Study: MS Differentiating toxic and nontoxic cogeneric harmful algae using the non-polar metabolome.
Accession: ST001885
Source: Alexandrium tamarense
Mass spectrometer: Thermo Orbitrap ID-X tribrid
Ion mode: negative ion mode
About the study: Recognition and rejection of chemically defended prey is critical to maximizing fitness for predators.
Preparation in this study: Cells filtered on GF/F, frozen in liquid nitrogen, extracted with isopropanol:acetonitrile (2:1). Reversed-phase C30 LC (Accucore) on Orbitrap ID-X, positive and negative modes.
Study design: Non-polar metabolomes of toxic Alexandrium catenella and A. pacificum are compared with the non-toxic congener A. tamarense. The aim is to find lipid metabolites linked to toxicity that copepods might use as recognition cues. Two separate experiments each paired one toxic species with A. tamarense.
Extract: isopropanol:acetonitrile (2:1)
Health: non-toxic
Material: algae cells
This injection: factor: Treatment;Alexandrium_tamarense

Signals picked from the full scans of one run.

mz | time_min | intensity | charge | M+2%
156.981 | 3.42 | 1.3e5 | - | -
792.527 | 3.43 | 5.4e5 | - | -
602.446 | 3.43 | 5.1e5 | 1 | -
533.389 | 3.43 | 2.3e5 | - | -
1010.855 | 3.43 | 2.3e5 | 1 | -
672.488 | 3.43 | 2.3e5 | 1 | -
654.487 | 3.43 | 1.8e5 | 1 | -
1365.976 | 3.43 | 1.6e5 | - | -
680.430 | 3.43 | 1.6e5 | - | -
778.493 | 3.43 | 1.5e5 | - | -
756.542 | 3.43 | 1.4e5 | 1 | -
1143.667 | 3.43 | 1.4e5 | 1 | -
487.020 | 3.43 | 1.2e5 | - | -
345.104 | 3.43 | 1.1e5 | - | -
888.571 | 3.44 | 1.9e5 | 1 | -
822.537 | 3.44 | 1.9e5 | 1 | -
807.575 | 3.44 | 1.2e5 | - | -
1553.992 | 3.45 | 2.2e5 | 1 | -
807.538 | 3.45 | 2.1e5 | - | -
1079.286 | 3.45 | 1.5e5 | - | -
170.833 | 3.45 | 1.4e5 | - | -
1157.719 | 3.46 | 6.8e5 | 1 | 24
793.530 | 3.46 | 2.4e5 | - | -
869.542 | 3.46 | 2.0e5 | 1 | -
804.563 | 3.46 | 1.7e5 | - | -
1385.001 | 3.46 | 1.4e5 | 1 | -
1580.006 | 3.46 | 1.3e5 | - | -
868.595 | 3.47 | 5.5e5 | 1 | 21
1539.060 | 3.47 | 2.1e5 | - | -
1001.550 | 3.47 | 1.8e5 | - | -
805.503 | 3.47 | 1.2e5 | - | -
1614.027 | 3.47 | 1.2e5 | 1 | -
813.481 | 3.47 | 5.3e5 | - | -
191.498 | 3.47 | 1.4e5 | - | -
753.980 | 3.47 | 1.4e5 | - | -
1632.005 | 3.47 | 1.2e5 | - | -
865.408 | 3.48 | 4.5e5 | 1 | -
1015.529 | 3.48 | 4.2e5 | 1 | 25
759.491 | 3.48 | 3.3e5 | - | -
811.464 | 3.48 | 2.4e5 | - | -
793.476 | 3.48 | 2.2e5 | 1 | -
1002.553 | 3.48 | 2.0e5 | - | -
1581.010 | 3.48 | 1.8e5 | - | -
713.485 | 3.48 | 1.8e5 | - | -
889.616 | 3.48 | 1.8e5 | - | -
772.559 | 3.48 | 1.6e5 | - | -
760.482 | 3.48 | 1.5e5 | - | -
763.466 | 3.48 | 1.4e5 | - | -
173.435 | 3.49 | 3.3e5 | - | -
771.546 | 3.49 | 3.2e5 | - | -
1148.689 | 3.49 | 1.9e5 | - | -
809.490 | 3.49 | 1.9e5 | - | -
1600.045 | 3.49 | 1.8e5 | 1 | -
764.473 | 3.49 | 1.5e5 | - | -
717.495 | 3.50 | 5.9e5 | 1 | 14
1603.063 | 3.50 | 4.4e5 | 1 | 25
225.008 | 3.50 | 3.4e5 | - | -
730.476 | 3.50 | 1.6e5 | - | -
1913.175 | 3.50 | 1.4e5 | - | -
600.466 | 3.50 | 1.3e5 | - | -
777.252 | 3.50 | 1.3e5 | - | -
1850.207 | 3.50 | 1.1e5 | - | -
1553.956 | 3.51 | 3.2e5 | 1 | 47
1632.070 | 3.51 | 2.4e5 | 1 | 50
1537.048 | 3.51 | 2.1e5 | 1 | -
763.501 | 3.51 | 1.4e5 | - | -
1445.060 | 3.51 | 1.2e5 | - | -
1633.008 | 3.51 | 1.1e5 | - | -
814.484 | 3.52 | 3.6e5 | - | -
724.573 | 3.52 | 2.6e5 | 1 | -
796.522 | 3.52 | 1.9e5 | - | -
812.485 | 3.52 | 1.6e5 | - | -
1237.778 | 3.52 | 1.6e5 | - | -
1027.566 | 3.52 | 1.3e5 | - | -
705.471 | 3.52 | 1.2e5 | - | -
1557.990 | 3.53 | 1.7e5 | - | -
999.498 | 3.53 | 1.7e5 | 1 | -
1191.775 | 3.53 | 1.1e5 | - | -
1031.489 | 3.53 | 1.0e5 | - | -
849.585 | 3.54 | 6.2e5 | 1 | -
834.557 | 3.54 | 4.7e5 | - | -
231.932 | 3.54 | 2.0e5 | - | -
197.808 | 3.54 | 2.0e5 | - | -
1552.069 | 3.54 | 1.9e5 | - | -
195.811 | 3.54 | 1.6e5 | - | -
714.478 | 3.54 | 1.6e5 | - | -
505.011 | 3.54 | 1.2e5 | - | -
839.532 | 3.55 | 5.7e5 | 1 | 20
957.580 | 3.55 | 5.3e5 | 1 | 22
1625.101 | 3.55 | 5.1e5 | 1 | 65
701.500 | 3.55 | 2.8e5 | - | -
355.321 | 3.55 | 1.9e5 | - | -
1843.138 | 3.55 | 1.6e5 | - | -
971.503 | 3.55 | 1.1e5 | - | -
883.627 | 3.55 | 1.1e5 | - | -
586.468 | 3.55 | 1.1e5 | - | -
794.506 | 3.56 | 4.7e5 | 1 | -
933.539 | 3.56 | 4.6e5 | 1 | 14
467.422 | 3.56 | 2.0e5 | 1 | -
1506.109 | 3.56 | 1.5e5 | 1 | 51
794.542 | 3.56 | 1.3e5 | 1 | -
1495.058 | 3.57 | 2.2e5 | 1 | 46
625.422 | 3.57 | 1.8e5 | - | -
639.438 | 3.57 | 1.8e5 | - | -
986.522 | 3.58 | 1.1e5 | - | -
1634.192 | 3.58 | 4.2e5 | 1 | 57
972.603 | 3.58 | 3.0e5 | 1 | 20
1764.235 | 3.58 | 2.4e5 | 1 | 65
933.580 | 3.58 | 2.3e5 | 1 | -
894.587 | 3.58 | 2.3e5 | - | -
764.546 | 3.58 | 1.3e5 | 1 | -
805.559 | 3.59 | 3.0e5 | 1 | 22
743.487 | 3.59 | 2.3e5 | 1 | -
842.561 | 3.59 | 2.2e5 | 1 | -
1504.151 | 3.59 | 1.9e5 | 1 | 32
876.604 | 3.59 | 1.8e5 | 1 | -
739.500 | 3.59 | 1.5e5 | - | -
731.487 | 3.60 | 3.4e5 | 1 | -
650.500 | 3.60 | 1.4e5 | 1 | -
1741.137 | 3.60 | 1.3e5 | 1 | 73
1611.095 | 3.60 | 1.1e5 | 1 | -
1629.129 | 3.61 | 1.8e5 | 1 | 53
895.591 | 3.61 | 1.3e5 | - | -
666.495 | 3.62 | 4.8e5 | 1 | -
1499.088 | 3.62 | 1.7e5 | 1 | 52
905.544 | 3.63 | 3.7e5 | 1 | 23
1606.032 | 3.63 | 1.9e5 | 1 | 51
734.483 | 3.63 | 1.0e5 | - | -
883.488 | 3.64 | 6.2e5 | 1 | 19
999.498 | 3.64 | 5.5e5 | 1 | 27
804.584 | 3.64 | 4.4e5 | 1 | -
971.554 | 3.64 | 3.9e5 | 1 | 19
158.975 | 3.64 | 3.5e5 | - | -
789.529 | 3.64 | 1.3e5 | 1 | -
633.429 | 3.64 | 1.1e5 | 1 | -
825.531 | 3.64 | 1.1e5 | 1 | -
806.543 | 3.65 | 5.1e5 | 1 | 18
759.482 | 3.65 | 4.3e5 | 1 | 31
696.542 | 3.65 | 3.6e5 | 1 | -
949.507 | 3.65 | 2.4e5 | 1 | -
902.586 | 3.65 | 1.9e5 | 1 | -
1494.025 | 3.65 | 1.5e5 | 1 | 48
786.501 | 3.65 | 1.5e5 | - | -
951.599 | 3.65 | 1.3e5 | 1 | -
779.496 | 3.65 | 1.2e5 | - | -
732.503 | 3.65 | 1.2e5 | - | -
192.989 | 3.65 | 1.1e5 | - | -
1031.613 | 3.65 | 1.0e5 | 1 | -
664.516 | 3.66 | 4.3e5 | 1 | -
662.500 | 3.66 | 3.9e5 | 1 | -
986.504 | 3.66 | 3.2e5 | 1 | -
1051.491 | 3.66 | 2.2e5 | 1 | 25
821.554 | 3.66 | 1.8e5 | 1 | -
702.503 | 3.66 | 1.3e5 | - | -
231.932 | 3.66 | 1.1e5 | - | -
660.461 | 3.66 | 1.1e5 | - | -
1259.701 | 3.67 | 3.0e5 | 1 | 34
801.516 | 3.67 | 2.3e5 | 1 | -
433.263 | 3.67 | 2.1e5 | 1 | -
776.478 | 3.67 | 1.8e5 | 1 | -
810.520 | 3.67 | 1.4e5 | 1 | -
786.529 | 3.67 | 1.2e5 | 1 | -
1017.577 | 3.68 | 5.4e5 | 1 | 25
965.565 | 3.68 | 1.9e5 | 1 | 25
864.546 | 3.68 | 1.8e5 | 1 | -
455.422 | 3.68 | 1.6e5 | - | -
259.002 | 3.68 | 1.1e5 | - | -
907.591 | 3.68 | 1.1e5 | - | -
867.530 | 3.69 | 3.1e5 | - | -
984.679 | 3.69 | 2.6e5 | 1 | 29
897.642 | 3.69 | 2.0e5 | 1 | -
1045.576 | 3.69 | 2.0e5 | 1 | 39
910.536 | 3.69 | 1.9e5 | 1 | -
795.526 | 3.69 | 1.9e5 | 1 | -
913.498 | 3.69 | 1.8e5 | - | -
1174.717 | 3.69 | 1.4e5 | - | -
799.568 | 3.69 | 1.1e5 | - | -
983.596 | 3.70 | 3.1e5 | 1 | -
1093.303 | 3.70 | 1.9e5 | 1 | -
862.566 | 3.70 | 1.5e5 | 1 | -
487.020 | 3.70 | 1.2e5 | - | -
341.004 | 3.70 | 1.1e5 | - | -
788.532 | 3.70 | 1.1e5 | - | -
813.480 | 3.70 | 4.0e5 | - | -
816.563 | 3.70 | 3.0e5 | - | -
902.637 | 3.70 | 2.8e5 | 1 | -
811.464 | 3.70 | 2.6e5 | - | -
778.493 | 3.70 | 1.3e5 | - | -
845.542 | 3.70 | 1.1e5 | - | -
513.465 | 3.70 | 1.0e5 | - | -
958.612 | 3.71 | 2.2e5 | 1 | -
817.436 | 3.71 | 2.2e5 | 1 | -
747.465 | 3.71 | 2.0e5 | 1 | -
868.533 | 3.71 | 1.5e5 | - | -
308.998 | 3.71 | 1.1e5 | - | -
817.514 | 3.72 | 3.7e5 | 1 | -
968.684 | 3.72 | 2.3e5 | 1 | -
686.477 | 3.72 | 2.3e5 | 1 | -
823.569 | 3.72 | 2.3e5 | 1 | -
345.104 | 3.72 | 1.8e5 | - | -
608.246 | 3.72 | 1.5e5 | - | -
695.525 | 3.72 | 1.4e5 | - | -
355.019 | 3.72 | 1.2e5 | - | -
949.534 | 3.72 | 1.2e5 | - | -
159.975 | 3.72 | 1.1e5 | - | -
749.515 | 3.72 | 1.0e5 | - | -
1239.652 | 3.73 | 4.3e5 | 1 | 26
746.506 | 3.73 | 3.0e5 | 1 | -
1081.501 | 3.73 | 2.4e5 | 1 | -
1173.714 | 3.73 | 2.1e5 | - | -
1161.636 | 3.73 | 1.9e5 | 1 | -
937.534 | 3.73 | 1.2e5 | 1 | -
1126.661 | 3.73 | 1.1e5 | - | -
1127.491 | 3.73 | 1.1e5 | - | -
204.989 | 3.73 | 1.0e5 | - | -
819.574 | 3.74 | 6.2e5 | 1 | -
861.498 | 3.74 | 2.6e5 | 1 | -
907.489 | 3.74 | 1.9e5 | - | -
979.544 | 3.74 | 1.3e5 | 1 | -
1044.564 | 3.74 | 1.1e5 | - | -
830.497 | 3.74 | 1.1e5 | 1 | -
933.539 | 3.75 | 2.8e5 | 1 | -
933.504 | 3.75 | 1.9e5 | 1 | -
1035.496 | 3.75 | 1.9e5 | 1 | -
1031.561 | 3.75 | 1.2e5 | 1 | -
715.500 | 3.75 | 1.1e5 | - | -
837.585 | 3.75 | 1.1e5 | - | -
887.514 | 3.76 | 6.4e5 | 1 | -
635.453 | 3.76 | 6.3e5 | 1 | -
794.488 | 3.76 | 5.9e5 | 1 | -
1071.633 | 3.76 | 4.8e5 | 1 | 22
963.549 | 3.76 | 3.5e5 | 1 | -
299.099 | 3.76 | 3.0e5 | - | -
649.422 | 3.76 | 2.4e5 | 1 | -
842.579 | 3.76 | 2.4e5 | 1 | -
789.516 | 3.76 | 2.2e5 | 1 | -
906.631 | 3.76 | 2.0e5 | 1 | -
634.505 | 3.76 | 1.9e5 | - | -
670.482 | 3.76 | 1.8e5 | - | -
809.498 | 3.76 | 1.2e5 | - | -
606.474 | 3.76 | 1.1e5 | - | -
882.610 | 3.76 | 1.1e5 | 1 | -
276.992 | 3.76 | 1.1e5 | - | -
697.501 | 3.76 | 1.1e5 | - | -
703.440 | 3.76 | 1.0e5 | - | -
816.519 | 3.77 | 3.9e5 | 1 | -
699.465 | 3.77 | 2.0e5 | 1 | -
727.500 | 3.77 | 1.8e5 | 1 | -
1007.626 | 3.77 | 1.1e5 | 1 | -
793.503 | 3.78 | 4.0e5 | 1 | 69
373.010 | 3.78 | 1.8e5 | - | -
815.532 | 3.78 | 1.5e5 | - | -
905.544 | 3.78 | 1.4e5 | - | -
832.595 | 3.78 | 1.3e5 | - | -
916.535 | 3.79 | 2.8e5 | - | -
765.516 | 3.79 | 1.3e5 | 1 | -
667.469 | 3.80 | 1.9e5 | 1 | -
914.589 | 3.80 | 1.5e5 | - | -
784.557 | 3.80 | 1.3e5 | - | -
705.489 | 3.81 | 1.7e5 | 1 | -
830.535 | 3.81 | 1.6e5 | 1 | -
1712.179 | 3.81 | 1.2e5 | 1 | -
784.572 | 3.82 | 2.1e5 | - | -
785.556 | 3.82 | 1.2e5 | - | -
1897.245 | 3.82 | 1.3e5 | 1 | 72
851.623 | 3.83 | 1.6e5 | - | -
921.539 | 3.83 | 1.4e5 | 1 | -
785.567 | 3.84 | 2.3e5 | 1 | -
837.652 | 3.84 | 1.7e5 | - | -
965.566 | 3.84 | 1.4e5 | 1 | -
785.577 | 3.84 | 1.3e5 | - | -
1468.092 | 3.85 | 1.2e5 | 1 | -
716.487 | 3.86 | 1.7e5 | 1 | -
784.561 | 3.86 | 1.1e5 | - | -
719.487 | 3.87 | 6.5e5 | 1 | 13
1544.161 | 3.87 | 3.6e5 | 1 | 60
173.436 | 3.87 | 1.9e5 | - | -
846.529 | 3.88 | 1.3e5 | - | -
742.503 | 3.89 | 3.7e5 | - | -
784.574 | 3.89 | 2.8e5 | - | -
586.329 | 3.89 | 1.2e5 | - | -
591.416 | 3.89 | 1.1e5 | - | -
765.483 | 3.90 | 6.0e5 | 1 | -
913.586 | 3.90 | 4.6e5 | - | -
756.518 | 3.90 | 1.8e5 | 1 | -
811.465 | 3.90 | 1.4e5 | - | -
972.627 | 3.92 | 3.3e5 | 1 | -
669.450 | 3.92 | 2.7e5 | 1 | -
631.334 | 3.92 | 2.6e5 | 1 | -
1552.070 | 3.92 | 1.5e5 | 1 | -
700.477 | 3.92 | 1.3e5 | - | -
875.562 | 3.92 | 1.2e5 | - | -
586.484 | 3.92 | 1.1e5 | 1 | -
811.475 | 3.93 | 2.8e5 | 1 | -
1487.983 | 3.93 | 2.2e5 | 1 | 37
770.579 | 3.93 | 1.3e5 | 1 | -
837.585 | 3.93 | 1.3e5 | 1 | -
1615.130 | 3.94 | 5.4e5 | 1 | 43
745.511 | 3.94 | 2.8e5 | 1 | 38
772.558 | 3.94 | 2.5e5 | 1 | -
1681.993 | 3.94 | 2.1e5 | 1 | 82
1625.118 | 3.94 | 1.8e5 | 1 | -
1043.561 | 3.94 | 2.8e5 | 1 | 33
843.412 | 3.94 | 2.4e5 | 1 | -
746.467 | 3.94 | 1.2e5 | - | -
1013.514 | 3.95 | 5.9e5 | 1 | 23
929.525 | 3.95 | 3.9e5 | 1 | 19
1433.002 | 3.95 | 2.2e5 | 1 | -
878.528 | 3.95 | 2.1e5 | 1 | -
975.515 | 3.95 | 2.0e5 | 1 | -
1665.999 | 3.95 | 2.0e5 | 1 | 73
977.601 | 3.95 | 1.8e5 | 1 | -
469.402 | 3.95 | 1.5e5 | - | -
772.513 | 3.95 | 1.4e5 | - | -
1624.116 | 3.95 | 1.1e5 | - | -
851.508 | 3.96 | 6.2e5 | 1 | 26
915.457 | 3.96 | 5.9e5 | 1 | 20
1780.145 | 3.96 | 2.1e5 | 1 | 70
1001.565 | 3.96 | 1.8e5 | 1 | -
863.530 | 3.96 | 1.5e5 | 1 | -
1738.043 | 3.96 | 1.4e5 | 1 | 60
1107.318 | 3.96 | 1.3e5 | - | -
619.460 | 3.96 | 1.0e5 | - | -
1001.514 | 3.96 | 1.0e5 | 1 | -
1567.093 | 3.97 | 3.1e5 | 1 | 44
849.517 | 3.97 | 2.1e5 | 1 | -
1654.054 | 3.97 | 2.0e5 | 1 | -
871.558 | 3.97 | 2.0e5 | 1 | -
1033.468 | 3.97 | 1.3e5 | 1 | 50
1041.458 | 3.97 | 1.2e5 | - | -
800.569 | 3.97 | 1.1e5 | - | -
1459.018 | 3.97 | 1.0e5 | 1 | -
996.658 | 3.98 | 4.4e5 | 1 | 26
1167.928 | 3.98 | 2.3e5 | 1 | -
597.452 | 3.98 | 2.2e5 | 1 | -
231.932 | 3.98 | 1.9e5 | - | -
1123.664 | 3.98 | 1.4e5 | 1 | -
1040.902 | 3.98 | 1.3e5 | 1 | -
825.531 | 3.98 | 1.2e5 | - | -
751.556 | 3.98 | 1.1e5 | - | -
1066.917 | 3.98 | 1.1e5 | 1 | -
750.551 | 3.99 | 1.4e5 | - | -
821.542 | 4.00 | 6.2e5 | 1 | 17
981.487 | 4.00 | 1.9e5 | 1 | -
957.436 | 4.00 | 1.0e5 | 1 | -
883.848 | 4.01 | 4.5e5 | 1 | 29
784.574 | 4.01 | 3.8e5 | 1 | 21
486.428 | 4.01 | 3.8e5 | 1 | -
985.519 | 4.01 | 2.4e5 | 1 | -
909.580 | 4.01 | 2.0e5 | 1 | -
717.495 | 4.01 | 1.9e5 | 1 | -
712.492 | 4.01 | 1.3e5 | - | -
970.526 | 4.01 | 1.3e5 | 1 | -
786.530 | 4.01 | 1.3e5 | - | -
1173.714 | 4.02 | 2.5e5 | 1 | -
1638.128 | 4.02 | 1.7e5 | 1 | 68
949.570 | 4.02 | 1.7e5 | 1 | -
911.482 | 4.02 | 1.5e5 | 1 | -
1054.917 | 4.02 | 1.4e5 | - | -
715.500 | 4.02 | 1.2e5 | - | -
849.803 | 4.02 | 1.2e5 | - | -
971.554 | 4.03 | 3.5e5 | 1 | 20
850.569 | 4.03 | 2.5e5 | 1 | -
159.975 | 4.03 | 2.2e5 | - | -
649.449 | 4.03 | 1.7e5 | 1 | -
994.600 | 4.03 | 1.1e5 | - | -
537.426 | 4.04 | 4.1e5 | 1 | -
969.524 | 4.04 | 2.7e5 | 1 | 32
1622.190 | 4.04 | 1.3e5 | 1 | 65
1025.253 | 4.05 | 5.6e5 | 1 | 68
761.498 | 4.05 | 1.7e5 | 1 | 31
700.492 | 4.05 | 1.2e5 | - | -
839.514 | 4.06 | 2.5e5 | 1 | -
1644.188 | 4.06 | 2.4e5 | 1 | 71
885.504 | 4.06 | 1.3e5 | 1 | -
1479.091 | 4.06 | 1.2e5 | 1 | 61
889.577 | 4.06 | 5.1e5 | 1 | 17
798.574 | 4.06 | 2.0e5 | 1 | -
1003.583 | 4.06 | 1.6e5 | 1 | 22
896.626 | 4.06 | 1.1e5 | - | -
561.419 | 4.07 | 1.7e5 | - | -
724.480 | 4.07 | 1.7e5 | 1 | -
1712.188 | 4.07 | 1.5e5 | 1 | 73
1621.186 | 4.07 | 1.4e5 | - | -
1221.783 | 4.08 | 1.6e5 | 1 | 43
796.595 | 4.09 | 1.4e5 | 1 | -
1616.112 | 4.09 | 1.0e5 | 1 | -
649.484 | 4.10 | 1.2e5 | - | -
1593.111 | 4.10 | 1.1e5 | 1 | 78
1015.529 | 4.11 | 4.1e5 | 1 | 16
495.454 | 4.11 | 2.8e5 | 1 | -
912.582 | 4.11 | 2.6e5 | 1 | 23
958.509 | 4.11 | 2.2e5 | 1 | -
882.559 | 4.11 | 2.2e5 | 1 | -
661.468 | 4.11 | 2.0e5 | 1 | -
701.500 | 4.11 | 2.0e5 | 1 | -
907.591 | 4.11 | 1.4e5 | 1 | -
1048.505 | 4.11 | 1.3e5 | 1 | -
719.466 | 4.11 | 1.2e5 | - | -
545.026 | 4.11 | 1.0e5 | - | -
